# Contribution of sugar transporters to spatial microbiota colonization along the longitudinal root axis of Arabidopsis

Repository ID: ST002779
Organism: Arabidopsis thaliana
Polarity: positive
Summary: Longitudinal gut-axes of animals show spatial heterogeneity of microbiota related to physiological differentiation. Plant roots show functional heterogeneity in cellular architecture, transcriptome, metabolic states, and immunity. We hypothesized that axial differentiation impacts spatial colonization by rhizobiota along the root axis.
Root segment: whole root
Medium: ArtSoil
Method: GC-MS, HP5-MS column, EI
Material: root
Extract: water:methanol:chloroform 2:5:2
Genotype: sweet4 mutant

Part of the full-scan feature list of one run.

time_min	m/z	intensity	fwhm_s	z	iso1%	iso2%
11.46	278.2	6.1e3	2	1	29	-
11.47	243.1	2.7e3	2	-	-	-
11.47	120.0	2.4e3	2	-	-	-
11.48	245.0	2.3e3	2	-	-	-
11.48	271.0	2.0e3	2	-	-	-
11.50	112.0	2.0e3	2	-	-	-
11.51	342.1	9.5e3	1	1	37	20
11.51	211.0	2.0e3	2	1	24	-
11.51	327.0	2.0e3	2	-	-	-
11.52	142.0	1.8e3	2	-	-	-
11.52	447.1	2.7e3	2	1	41	26
11.53	292.1	5.5e3	2	1	30	17
11.53	217.1	3.5e3	2	-	-	-
11.53	205.1	3.4e3	2	-	-	-
11.53	66.9	2.7e3	5	-	-	-
11.54	220.0	3.1e3	2	-	-	-
11.54	231.1	2.5e3	2	-	-	-
11.54	83.0	3.9e3	2	-	-	-
11.55	191.0	3.5e3	3	-	-	-
11.56	232.0	3.0e3	2	-	-	-
11.59	100.0	5.0e3	2	-	-	-
11.60	243.2	3.6e3	2	1	26	-
11.62	207.0	1.0e4	2	1	21	16
11.62	341.0	4.6e3	2	-	-	-
11.62	281.0	2.9e3	2	-	-	-
11.62	296.1	2.5e3	2	-	-	-
11.62	295.1	6.9e3	2	-	-	-
11.62	355.1	4.1e3	2	1	36	29
11.62	342.0	1.8e3	2	-	-	-
11.62	325.0	1.8e3	2	1	32	-
11.63	266.9	2.2e3	3	-	-	-
11.63	219.1	5.2e3	2	-	-	-
11.65	159.1	2.5e3	2	-	-	-
11.65	83.1	3.8e3	2	-	-	-
11.67	66.9	2.3e3	5	-	-	-
11.68	244.0	2.3e3	2	-	-	-
11.68	232.0	1.9e3	2	-	-	-
11.69	220.0	3.3e3	2	-	-	-
11.69	362.1	2.7e3	2	-	-	-
11.69	292.1	6.1e3	2	1	31	16
